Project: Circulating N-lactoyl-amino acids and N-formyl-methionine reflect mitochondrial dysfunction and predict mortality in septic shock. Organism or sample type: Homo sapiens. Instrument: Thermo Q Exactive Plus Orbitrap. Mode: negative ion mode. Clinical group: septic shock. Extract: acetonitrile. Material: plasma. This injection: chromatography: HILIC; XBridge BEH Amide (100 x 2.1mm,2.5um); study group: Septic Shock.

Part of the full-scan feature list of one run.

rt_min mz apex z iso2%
4.38 200.104 1.0e5 - -
4.38 269.036 9.5e4 - -
4.38 154.062 9.2e4 - -
4.38 100.004 9.2e4 - -
4.38 102.056 8.2e4 - -
4.38 271.032 7.6e4 - -
4.38 125.900 5.3e4 - -
4.38 129.092 5.3e4 - -
4.38 123.056 4.0e4 - -
4.40 72.993 4.2e5 - -
4.40 158.082 2.8e5 - -
4.40 225.113 2.7e5 - -
4.40 318.997 1.9e5 - -
4.40 247.063 1.8e5 - -
4.40 261.029 1.7e5 - -
4.40 223.009 1.4e5 - -
4.40 217.053 8.2e4 - -
4.40 376.200 7.5e4 - -
4.40 300.040 7.3e4 - -
4.40 527.287 7.3e4 1 -
4.40 239.077 7.2e4 - -
4.40 303.118 6.5e4 - -
4.40 188.057 5.4e4 - -
4.40 220.063 5.3e4 - -
4.40 124.040 4.8e4 - -
4.40 99.547 4.1e4 - -
4.40 917.870 3.8e4 - -
4.42 914.877 1.9e5 - -
4.42 138.023 1.3e5 - -
4.42 143.071 1.1e5 - -
4.42 155.108 9.3e4 - -
4.42 319.167 6.6e4 - -
4.42 170.081 4.4e4 - -
4.42 496.230 3.7e4 - -
4.44 243.018 7.6e5 - -
4.44 160.061 5.1e5 - -
4.44 212.091 2.2e5 - -
4.44 118.991 1.6e5 - -
4.44 267.124 1.4e5 - -
4.44 219.078 1.1e5 - -
4.44 156.067 7.0e4 - -
4.44 249.113 6.1e4 - -
4.44 122.025 5.9e4 - -
4.44 197.049 4.8e4 - -
4.44 204.013 3.7e4 - -
4.46 797.829 5.3e5 1 -
4.46 859.832 2.5e5 1 -
4.46 212.024 1.7e5 - -
4.46 322.177 8.9e4 - -
4.46 172.062 8.6e4 - -
4.46 257.140 8.2e4 - -
4.46 146.082 4.3e4 - -
4.48 116.035 9.4e5 - -
4.48 833.806 2.0e5 1 41
4.48 106.059 1.9e5 - -
4.48 152.996 1.8e5 - -
4.48 109.041 8.2e4 - -
4.48 181.037 8.1e4 - -
4.48 106.041 7.3e4 - -
4.48 125.900 4.4e4 - -
4.48 300.084 3.9e4 - -
4.50 381.152 5.1e5 1 -
4.50 879.832 9.3e4 - -
4.50 236.971 5.5e4 - -
4.52 187.038 9.3e5 - -
4.52 260.024 8.3e5 - -
4.52 145.070 3.5e5 - -
4.52 82.954 3.3e5 - -
4.52 211.082 3.2e5 1 -
4.52 283.078 3.1e5 - -
4.52 189.035 2.6e5 - -
4.52 181.010 2.0e5 - -
4.52 282.006 1.9e5 - -
4.52 137.036 1.8e5 - -
4.52 220.083 1.2e5 - -
4.52 100.077 1.1e5 - -
4.52 84.951 1.0e5 - -
4.52 223.020 1.0e5 - -
4.52 354.141 8.3e4 - -
4.52 126.056 8.2e4 - -
4.52 249.079 7.9e4 - -
4.52 194.067 6.6e4 - -
4.52 220.887 5.8e4 - -
4.52 204.971 4.8e4 - -
4.52 280.104 4.7e4 - -
4.52 309.100 4.4e4 - -
4.52 201.038 3.9e4 - -
4.54 74.025 8.4e5 - -
4.54 300.112 5.0e5 1 -
4.54 924.898 4.3e5 1 -
4.54 279.089 3.7e5 - -
4.54 892.890 3.1e5 - -
4.54 311.116 2.9e5 - -
4.54 230.047 2.6e5 - -
4.54 176.057 2.1e5 - -
4.54 189.067 1.8e5 - -
4.54 337.126 1.6e5 - -
4.54 116.973 1.3e5 - -
4.54 131.054 1.3e5 - -
4.54 134.895 1.2e5 - -
